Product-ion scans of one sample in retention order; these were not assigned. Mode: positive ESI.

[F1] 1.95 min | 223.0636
55.0184/32, 73.0473/40, 91.0575/27, 95.0493/32, 103.0392/35, 135.0806/38, 136.0764/34, 163.0741/26, 166.0730/92, 178.0850/34, 187.0525/28, 195.1130/31, 205.0632/83, 209.0109/64, 223.0631/100

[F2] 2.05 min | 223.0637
52.0583/27, 55.0185/47, 59.0498/28, 89.0602/34, 93.0703/31, 95.0495/41, 105.0700/34, 106.0738/49, 107.0863/35, 117.0548/64, 135.0818/32, 138.0910/39, 139.0500/44, 149.0963/42, 163.0743/37, 166.0735/52, 178.0866/40, 195.1141/43, 205.0625/100, 205.0991/41, 207.0329/65, 209.0110/65, 223.0637/87

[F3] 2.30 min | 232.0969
166.9941/5, 173.1716/5, 174.1273/15, 182.9895/6, 222.9718/6, 232.0962/100

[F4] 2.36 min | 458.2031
74.0971/15, 82.0189/6, 157.0769/5, 218.0293/12, 218.0544/21, 303.3415/9, 305.1566/100

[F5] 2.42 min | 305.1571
53.0244/4, 70.0657/7, 204.1009/4, 287.1372/6, 303.3231/5, 305.1539/100

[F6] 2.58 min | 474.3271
57.0705/7, 69.9417/2, 74.0970/100, 89.0602/11, 133.0443/3, 133.0860/5, 145.0858/2, 218.0381/12, 303.3252/3, 394.7383/2

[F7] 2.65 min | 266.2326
57.0704/10, 74.0605/7, 74.0970/100, 92.0492/3, 119.0849/4, 123.0917/5, 160.9510/4, 161.0954/4, 194.1167/5, 195.0909/6, 248.1274/5

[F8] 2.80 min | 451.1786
74.0969/5, 213.9271/3, 219.8392/8, 249.2468/3, 295.3679/3, 303.3252/3, 331.1737/3, 335.1684/6, 393.1721/36, 451.1793/100

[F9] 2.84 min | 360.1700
74.0970/100, 145.0650/6, 177.0679/51, 186.0625/6, 223.7843/8, 235.9796/10, 287.0809/39, 298.9207/19, 299.9228/73

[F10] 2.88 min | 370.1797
57.0705/4, 74.0970/30, 89.0602/4, 98.1062/3, 112.1125/24, 135.8803/3, 138.9831/3, 151.0739/3, 169.0352/3, 196.0056/4, 218.2716/7, 242.0199/5, 242.0479/100, 303.3420/3, 370.1768/52

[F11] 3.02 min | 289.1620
52.9990/4, 61.0765/4, 98.0970/4, 99.0437/3, 109.8488/3, 116.1065/4, 128.1575/3, 144.1013/11, 146.1177/8, 173.0948/6, 243.1062/3, 271.1404/5, 289.1601/100

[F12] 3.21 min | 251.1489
57.0340/2, 59.0498/100, 83.0497/3, 86.0970/14, 88.0759/2, 93.0703/4, 95.0862/3, 98.9844/2, 105.0699/4, 107.0861/3, 109.0652/3, 117.0549/33, 119.0856/4, 121.1017/2, 127.0163/2, 127.0757/5, 133.1016/3, 135.0796/3, 137.0587/2, 146.0611/2, 149.0966/4, 163.0750/4, 163.1115/3, 173.0955/3, 187.1113/3, 191.1063/3, 205.0831/3, 205.1216/3, 206.1171/6, 209.0927/4, 215.1069/3, 219.9050/7, 237.0865/4

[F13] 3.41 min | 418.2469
57.0705/5, 74.0970/33, 77.0060/54, 95.0163/100, 121.0314/12, 135.0810/5, 145.0680/74, 147.0471/92, 165.0577/9, 189.0929/24, 191.0735/15, 217.9108/5, 219.0047/10, 219.0300/6, 244.8392/5, 303.3244/6

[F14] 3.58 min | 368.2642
57.0705/10, 74.0970/100, 78.0182/2, 89.0602/3, 103.0391/10, 217.0834/3, 271.1311/3, 300.6816/3, 303.3257/5, 308.1368/3, 315.1228/4

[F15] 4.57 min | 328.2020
57.0706/6, 74.0970/68, 192.0806/8, 194.0965/68, 222.8367/2, 237.1023/100

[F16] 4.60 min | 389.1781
74.0969/2, 81.0699/3, 95.0853/2, 97.0647/2, 102.0545/5, 105.0697/3, 107.0854/3, 109.0646/4, 117.0696/4, 121.0644/3, 121.1008/2, 123.0803/4, 133.1003/2, 147.0800/2, 149.0951/3, 156.1024/8, 159.1168/2, 160.1108/3, 161.0962/3, 187.1112/2, 199.1098/2, 206.1173/15, 209.1309/2, 229.1224/2, 259.1168/2, 259.1492/8, 283.1310/2, 317.1568/100, 331.1713/6, 371.1442/3, 371.1909/2, 389.1740/82

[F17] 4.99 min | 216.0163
54.0025/1, 165.0117/18, 166.0195/39, 216.0162/100

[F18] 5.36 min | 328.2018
57.0707/9, 65.0467/4, 74.0970/100, 180.0805/11, 194.0970/16, 202.9593/5, 223.9646/8, 238.0867/8, 245.2508/4, 255.1118/11, 256.0966/13, 310.1469/6

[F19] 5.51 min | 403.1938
107.0857/3, 121.0648/2, 121.1014/2, 219.1117/3, 231.0841/3, 273.1673/10, 331.1714/100, 331.2098/40, 345.1864/4, 385.1623/2

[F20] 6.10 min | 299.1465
67.0547/11, 69.0339/8, 81.0702/10, 93.0699/8, 95.0853/8, 107.0855/14, 109.0650/7, 119.0857/10, 131.0857/10, 133.1013/9, 145.1009/14, 147.1167/9, 157.1007/10, 159.1158/8, 161.0964/8, 169.1011/15, 171.1168/9, 173.0966/8, 177.0912/7, 183.1165/9, 185.0957/7, 185.1319/9, 197.0963/8, 197.1317/13, 199.1119/8, 199.1475/7, 211.1113/10, 211.1474/7, 239.1061/7, 239.1426/11, 253.1594/13, 253.1929/7, 255.1364/7, 271.1672/8, 281.1540/11, 299.1456/100

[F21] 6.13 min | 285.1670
67.0548/4, 69.0708/4, 81.0702/8, 93.0703/5, 95.0861/6, 107.0858/6, 119.0858/7, 123.0803/4, 131.0855/5, 133.1010/7, 135.1180/4, 137.0961/4, 143.0849/5, 145.1012/6, 159.1164/5, 169.1006/9, 171.1171/4, 181.1017/4, 183.1170/7, 185.0965/4, 197.0978/4, 197.1328/7, 211.1113/7, 211.1477/5, 221.1655/7, 225.0918/4, 225.1274/7, 225.1642/3, 239.1065/7, 239.1440/10, 257.1531/5, 257.1895/4, 267.1398/11, 267.1729/6, 270.9773/4, 285.1672/100

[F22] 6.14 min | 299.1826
81.0703/9, 93.0703/6, 95.0858/7, 105.0703/8, 107.0857/8, 119.0854/12, 121.0650/8, 121.1010/7, 131.0860/6, 133.1011/6, 143.0849/7, 145.0648/5, 147.0803/14, 147.1164/6, 157.1008/9, 159.0798/6, 159.1163/6, 163.0746/5, 171.0797/8, 171.1166/9, 173.0968/8, 183.1172/9, 185.0962/6, 197.1315/9, 199.1113/6, 211.1111/12, 211.1478/8, 219.2036/9, 219.2297/7, 239.1058/6, 239.1426/8, 253.1232/6, 253.1586/13, 281.1539/10, 281.1877/6, 299.1842/100

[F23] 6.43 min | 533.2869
57.0704/4, 74.0970/35, 199.0864/9, 282.1231/3, 443.1702/3, 460.1974/37, 461.1816/100

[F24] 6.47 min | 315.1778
81.0703/16, 84.0812/21, 95.0859/23, 105.0702/11, 107.0858/16, 109.1014/12, 119.0858/16, 123.0805/12, 133.1013/14, 135.0803/16, 143.0854/13, 145.1013/15, 147.0804/12, 157.1011/15, 159.0803/13, 159.1169/14, 171.1179/12, 173.0958/23, 175.1120/12, 183.1162/12, 195.1165/14, 199.1129/13, 209.1322/19, 213.1018/23, 213.1270/14, 225.1272/11, 227.1422/12, 255.1119/32, 255.1380/11, 269.1536/23, 269.1892/21, 273.1487/13, 279.1745/12, 297.1511/26, 297.1853/18, 315.1780/100

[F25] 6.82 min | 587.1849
54.0162/1, 217.2610/1, 471.1427/1, 484.1054/1, 485.1165/17, 486.1608/29, 487.1329/1, 499.1318/31, 513.1487/4, 514.1558/3, 572.1599/1, 587.1844/100

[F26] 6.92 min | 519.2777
74.0967/10, 93.0702/3, 95.0862/3, 107.0857/4, 119.0854/4, 219.9706/5, 219.9953/6, 331.1690/4, 389.2523/41, 447.2530/100, 461.2692/10, 519.2740/88

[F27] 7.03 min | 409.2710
57.0706/11, 69.0705/3, 74.0970/100, 207.0915/15, 235.0977/10

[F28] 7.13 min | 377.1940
74.0969/9, 81.0704/10, 93.0704/7, 95.0861/11, 105.0699/6, 107.0856/10, 109.1018/6, 119.0861/5, 121.1016/7, 135.0806/7, 137.0598/7, 145.1006/6, 149.0954/7, 157.1010/6, 173.1322/7, 192.0806/16, 207.0921/7, 214.7866/5, 221.8623/17, 269.1540/6, 281.1550/6, 308.1903/5, 341.1740/11, 359.2237/6, 377.1930/100

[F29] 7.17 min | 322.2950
57.0706/10, 69.0704/6, 74.0970/100, 83.0861/5, 133.8509/4, 299.0613/13, 303.3264/5, 304.1325/4

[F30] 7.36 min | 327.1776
55.0188/4, 67.0549/4, 81.0701/8, 95.0859/5, 107.0856/8, 109.0645/5, 109.0765/8, 109.1011/5, 119.0857/5, 139.0214/4, 147.1168/5, 157.1012/6, 187.1122/4, 197.1334/5, 209.1349/4, 239.1427/6, 253.1588/4, 277.0562/4, 281.1538/9, 281.1869/5, 299.1639/4, 303.3384/7, 309.1481/7, 309.1835/6, 327.1784/100

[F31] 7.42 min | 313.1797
81.0699/3, 93.0698/2, 95.0854/5, 107.0854/3, 131.0843/3, 143.0848/2, 145.0643/6, 145.1001/3, 157.1011/9, 159.0804/100, 169.1003/3, 183.1152/4, 185.0960/29, 197.0960/4, 197.1306/3, 211.1116/8, 221.0105/3, 225.1254/3, 239.1783/2, 249.1605/3, 252.1501/9, 267.1739/14, 295.1677/3, 313.1777/74

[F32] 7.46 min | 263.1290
109.0653/3, 121.1008/3, 152.0617/11, 153.0700/4, 165.0699/59, 167.0856/19, 171.1165/3, 177.0553/4, 177.0711/3, 178.0776/31, 179.0710/3, 179.0860/4, 180.0805/11, 189.1277/3, 190.0653/15, 191.0716/17, 192.0807/28, 193.0885/43, 194.0965/73, 201.1279/3, 203.1438/4, 205.0759/10, 206.0836/12, 207.0904/9, 208.1121/13, 210.0912/100, 217.0872/7, 217.1588/3, 218.0967/14, 219.0920/8, 220.0992/9, 234.1158/13, 235.1227/14, 245.1180/3, 245.1548/3, 263.1289/13

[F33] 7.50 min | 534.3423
57.0704/11, 69.0567/3, 74.0970/100, 123.0799/3, 217.7916/17

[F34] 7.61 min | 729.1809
81.0183/4, 81.0231/2, 83.1148/2, 164.9208/6, 274.0248/4, 303.3269/5, 609.2318/26, 649.2227/6, 729.1797/100

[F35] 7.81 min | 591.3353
74.0971/11, 101.0718/6, 303.3333/9, 339.8703/6, 447.2302/8, 447.2930/100, 519.3134/70

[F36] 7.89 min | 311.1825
71.0495/5, 83.0858/5, 95.0856/8, 197.8738/4, 207.2233/4, 223.1480/5, 230.0372/6, 272.9405/5, 293.1190/4, 293.1554/12, 303.3421/6, 311.1833/100

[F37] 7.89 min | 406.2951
57.0707/12, 60.9901/7, 72.9673/6, 74.0970/100, 82.0772/6, 168.0550/7, 212.8239/8, 232.9253/6, 303.3205/8

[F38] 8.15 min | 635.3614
78.0224/3, 161.0944/2, 335.7770/3, 402.7671/3, 421.2096/3, 505.3351/44, 563.3388/62, 577.3601/5, 635.3662/100

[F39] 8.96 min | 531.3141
64.9596/5, 74.0968/5, 89.9157/5, 113.8452/7, 116.8512/6, 133.8660/5, 473.3114/31, 531.3139/100

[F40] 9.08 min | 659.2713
59.0500/8, 133.8779/4, 169.9373/4, 177.0882/5, 220.0611/5, 241.0986/6, 241.1347/15, 267.0767/7, 269.1283/100, 269.1576/7, 295.7219/5, 307.0710/5, 339.0980/16, 350.7047/4, 399.1199/17, 473.4796/5

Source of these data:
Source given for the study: environmental samples
MS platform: Q Exactive HF
Preparation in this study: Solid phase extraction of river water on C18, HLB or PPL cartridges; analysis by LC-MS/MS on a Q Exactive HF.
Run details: material: river water dissolved organic matter; extract: PPL solid phase extraction
Title: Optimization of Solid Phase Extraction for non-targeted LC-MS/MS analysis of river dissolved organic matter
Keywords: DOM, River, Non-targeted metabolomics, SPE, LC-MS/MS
